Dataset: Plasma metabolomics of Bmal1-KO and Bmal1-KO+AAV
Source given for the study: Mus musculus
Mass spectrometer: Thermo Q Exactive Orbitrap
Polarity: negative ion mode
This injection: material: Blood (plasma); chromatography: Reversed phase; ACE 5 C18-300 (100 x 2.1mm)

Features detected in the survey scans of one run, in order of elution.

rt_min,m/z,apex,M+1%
0.95,903.149,1.9e5,-
0.95,449.152,1.7e5,-
0.95,208.018,1.6e5,-
0.95,887.174,1.6e5,-
0.95,569.095,1.5e5,-
0.95,963.190,1.5e5,-
0.95,189.051,1.4e5,-
0.95,827.131,1.4e5,-
0.95,262.061,1.4e5,-
0.95,811.158,1.3e5,-
0.95,154.966,1.1e5,-
0.95,159.041,1.1e5,-
0.95,176.019,1.1e5,-
0.95,497.086,2.7e5,-
0.95,513.059,2.6e5,-
0.95,865.194,2.2e5,-
0.95,180.981,1.4e5,-
0.95,805.148,1.3e5,-
0.95,204.071,4.8e5,-
0.95,245.077,3.5e5,-
0.95,146.009,3.2e5,-
0.95,190.036,3.2e5,-
0.95,881.166,2.3e5,-
0.95,531.151,2.0e5,-
0.96,583.069,2.4e5,-
0.96,553.131,1.6e5,-
0.96,568.096,3.7e5,-
0.96,173.093,2.8e5,-
0.96,327.043,2.5e5,-
0.96,546.116,2.1e5,-
0.96,438.078,2.0e5,-
0.96,174.041,2.0e5,-
0.96,143.082,1.9e5,-
0.96,189.087,1.8e5,-
0.96,287.053,7.1e5,-
0.96,200.953,6.3e5,-
0.96,259.058,4.4e5,-
0.96,331.037,4.4e5,-
0.96,758.204,4.2e5,-
0.96,188.020,2.6e5,-
0.96,335.016,2.5e5,-
0.96,460.109,2.2e5,-
0.96,155.046,2.1e5,-
0.96,251.042,2.0e5,-
0.97,133.992,8.1e5,-
0.97,111.020,3.8e5,-
0.97,682.189,2.7e5,-
0.97,774.178,2.2e5,-
0.97,737.227,2.1e5,-
0.97,159.114,1.6e5,-
0.97,226.082,7.4e5,-
0.97,444.135,6.5e5,-
0.97,552.123,5.5e5,-
0.97,395.128,5.3e5,-
0.97,346.137,4.4e5,-
0.97,229.011,3.6e5,-
0.97,233.029,2.0e5,-
0.97,225.007,1.7e5,-
0.97,177.003,1.7e5,-
0.97,129.067,1.1e5,-
0.97,335.072,5.1e5,-
0.97,166.039,4.6e5,-
0.97,213.052,2.5e5,-
0.97,368.119,2.5e5,-
0.97,416.098,2.1e5,-
0.97,158.045,2.0e5,-
0.97,660.209,1.9e5,-
0.98,341.998,6.2e5,-
0.98,110.958,3.3e5,-
0.98,197.056,2.8e5,-
0.98,274.105,2.6e5,-
0.98,187.071,2.3e5,-
0.98,553.095,2.1e5,-
0.98,72.897,1.1e5,-
0.98,545.112,7.7e5,-
0.98,736.225,6.1e5,-
0.98,607.129,5.2e5,-
0.98,157.098,3.6e5,-
0.98,780.189,1.8e5,-
0.98,185.057,3.0e5,-
0.98,246.061,2.0e5,-
0.98,87.031,1.0e5,-
0.99,289.068,7.4e5,-
0.99,629.112,3.8e5,-
0.99,221.029,2.4e5,-
0.99,160.841,1.0e5,-
0.99,190.017,4.6e5,-
0.99,636.084,2.7e5,-
0.99,290.561,8.6e5,-
0.99,112.040,4.2e5,-
0.99,658.065,3.1e5,-
0.99,214.736,2.2e5,-
0.99,88.036,2.1e5,-
0.99,231.062,2.0e5,-
0.99,714.241,1.4e5,-
0.99,628.140,6.8e5,-
0.99,194.997,4.3e5,-
0.99,114.056,3.1e5,-
0.99,86.024,2.6e5,-
0.99,289.002,1.5e5,-
